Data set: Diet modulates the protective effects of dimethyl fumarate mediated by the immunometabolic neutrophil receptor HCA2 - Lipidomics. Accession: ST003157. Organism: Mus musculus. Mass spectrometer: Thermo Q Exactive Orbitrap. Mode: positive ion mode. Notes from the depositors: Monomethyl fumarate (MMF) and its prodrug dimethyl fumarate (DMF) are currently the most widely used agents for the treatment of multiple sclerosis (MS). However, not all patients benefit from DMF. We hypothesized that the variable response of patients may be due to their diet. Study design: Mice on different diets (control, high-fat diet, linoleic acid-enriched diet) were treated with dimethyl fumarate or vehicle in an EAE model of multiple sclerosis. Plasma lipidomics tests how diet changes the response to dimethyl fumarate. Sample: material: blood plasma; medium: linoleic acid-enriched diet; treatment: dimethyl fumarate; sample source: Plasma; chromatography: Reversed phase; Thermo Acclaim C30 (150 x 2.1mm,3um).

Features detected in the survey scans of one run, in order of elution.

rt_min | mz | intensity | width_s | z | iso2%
22.38 | 1007.902 | 3.0e5 | 11 | 1 | -
22.38 | 946.864 | 2.4e5 | 18 | - | -
22.38 | 767.698 | 2.2e5 | 32 | - | -
22.38 | 795.731 | 2.2e5 | 60 | - | -
22.38 | 758.574 | 2.2e5 | 93 | - | -
22.43 | 976.930 | 3.0e6 | 11 | 1 | 26
22.43 | 647.636 | 2.6e6 | 13 | 1 | -
22.43 | 946.919 | 2.6e6 | 11 | 1 | -
22.43 | 1212.996 | 1.6e6 | 10 | 1 | -
22.43 | 950.914 | 1.6e6 | 15 | 1 | 19
22.43 | 951.875 | 1.5e6 | 13 | 1 | -
22.43 | 981.886 | 8.0e5 | 8 | 1 | 20
22.43 | 1338.285 | 7.7e5 | 11 | - | -
22.43 | 1217.951 | 6.1e5 | 10 | - | -
22.43 | 1994.851 | 4.6e5 | 19 | 1 | -
22.43 | 955.867 | 3.8e5 | 24 | 1 | -
22.43 | 836.846 | 3.5e5 | 13 | 1 | -
22.43 | 1028.962 | 3.2e5 | 14 | 1 | -
22.43 | 867.817 | 2.7e5 | 11 | 1 | -
22.47 | 920.905 | 3.6e6 | 10 | 1 | 21
22.47 | 925.861 | 3.4e6 | 12 | 1 | 21
22.47 | 675.666 | 2.8e5 | 9 | - | -
22.52 | 1016.965 | 3.7e6 | 11 | 1 | 26
22.52 | 621.621 | 3.1e6 | 12 | 1 | 11
22.52 | 899.846 | 2.7e6 | 11 | 1 | 17
22.52 | 894.891 | 2.4e6 | 11 | 1 | 23
22.52 | 1021.920 | 1.2e6 | 12 | 1 | 24
22.52 | 649.653 | 6.8e5 | 16 | 1 | -
22.55 | 990.950 | 6.4e6 | 11 | 1 | 26
22.55 | 1042.980 | 7.9e5 | 14 | 1 | -
22.55 | 1047.935 | 2.7e5 | 14 | 1 | -
22.58 | 995.905 | 2.2e6 | 11 | 1 | 26
22.58 | 925.807 | 2.8e5 | 10 | 1 | -
22.61 | 965.937 | 9.8e5 | 11 | 1 | 8
22.61 | 969.890 | 5.4e5 | 11 | 1 | 20
22.66 | 1331.260 | 4.4e6 | 8 | 1 | 54
22.66 | 1336.213 | 9.2e5 | 8 | 1 | 61
22.66 | 1030.982 | 8.9e5 | 9 | 1 | 29
22.66 | 1035.937 | 3.5e5 | 9 | 1 | 27
22.71 | 1004.966 | 1.2e6 | 10 | 1 | 27
22.71 | 974.955 | 4.7e5 | 11 | 1 | 20
22.71 | 316.189 | 4.4e5 | 873 | - | -
22.71 | 1009.921 | 4.1e5 | 10 | 1 | 23
22.74 | 979.910 | 3.4e5 | 13 | 1 | 25
22.76 | 953.894 | 9.7e5 | 10 | 1 | 23
22.76 | 948.939 | 9.2e5 | 10 | 1 | 23
22.76 | 675.669 | 4.1e5 | 11 | 1 | -
22.79 | 948.883 | 2.3e5 | 18 | 1 | -
22.82 | 1044.997 | 2.9e6 | 10 | 1 | 27
22.82 | 1049.952 | 1.1e6 | 10 | 1 | 28
22.82 | 1071.013 | 8.3e5 | 13 | 1 | 32
22.82 | 927.878 | 8.0e5 | 9 | 1 | 22
22.82 | 649.654 | 7.3e5 | 10 | 1 | 11
22.82 | 922.923 | 6.3e5 | 9 | 1 | 24
22.82 | 1097.028 | 3.8e5 | 12 | 1 | -
22.82 | 1075.968 | 3.3e5 | 13 | 1 | 29
22.84 | 1018.982 | 3.2e6 | 10 | 1 | 27
22.84 | 1023.936 | 1.3e6 | 10 | 1 | 25
22.90 | 992.965 | 5.0e5 | 11 | 1 | 21
22.90 | 927.821 | 4.0e5 | 10 | 1 | 21
22.93 | 1085.028 | 3.0e5 | 11 | 1 | 38
22.96 | 1059.013 | 6.1e5 | 11 | 1 | 34
22.96 | 1399.323 | 5.6e5 | 8 | 1 | 62
22.96 | 1063.969 | 2.4e5 | 11 | 1 | 29
23.01 | 1032.998 | 4.6e5 | 11 | 1 | 29
23.08 | 1099.044 | 1.2e6 | 12 | 1 | 34
23.08 | 1103.999 | 6.0e5 | 10 | 1 | 32
23.11 | 1073.029 | 2.2e6 | 10 | 1 | 30
23.11 | 1077.984 | 9.9e5 | 10 | 1 | 26
23.11 | 976.969 | 2.3e5 | 9 | 1 | 27
23.11 | 981.924 | 2.2e5 | 9 | 1 | 25
23.11 | 1247.097 | 2.2e5 | 10 | 1 | 44
23.13 | 1125.059 | 3.8e5 | 10 | 1 | 34
23.16 | 1047.012 | 1.2e6 | 11 | 1 | 28
23.16 | 1051.968 | 5.9e5 | 11 | 1 | 24
23.16 | 955.908 | 2.3e5 | 9 | 1 | -
23.23 | 1020.996 | 3.6e5 | 11 | 1 | 30
23.23 | 1113.059 | 3.4e5 | 11 | 1 | 41
23.26 | 1087.044 | 4.6e5 | 10 | 1 | 32
23.26 | 1091.999 | 2.3e5 | 10 | 1 | 29
23.26 | 955.851 | 2.2e5 | 10 | 1 | -
23.32 | 1061.027 | 2.2e5 | 12 | 1 | 26
23.39 | 1127.074 | 1.2e6 | 12 | 1 | 35
23.39 | 1132.029 | 6.1e5 | 10 | 1 | 33
23.43 | 1101.058 | 1.3e6 | 10 | 1 | 32
23.43 | 1106.014 | 6.4e5 | 10 | 1 | 33
23.48 | 1079.999 | 2.3e5 | 12 | 1 | 30
23.51 | 1075.042 | 4.8e5 | 12 | 1 | 28
23.64 | 876.804 | 4.2e6 | 8 | 1 | 23
23.64 | 369.352 | 3.9e6 | 8 | 1 | 4
23.64 | 690.621 | 2.3e6 | 8 | 1 | 21
23.64 | 695.576 | 2.1e6 | 12 | 1 | 20
23.64 | 902.820 | 1.9e6 | 8 | 1 | -
23.64 | 881.760 | 1.2e6 | 12 | 1 | 20
23.64 | 904.833 | 1.1e6 | 8 | 1 | -
23.64 | 848.773 | 1.1e6 | 8 | 1 | -
23.64 | 850.787 | 1.1e6 | 8 | 1 | 21
23.64 | 874.789 | 9.4e5 | 8 | 1 | -
23.64 | 671.576 | 8.1e5 | 12 | 1 | 30
23.64 | 714.621 | 5.6e5 | 8 | 1 | 27
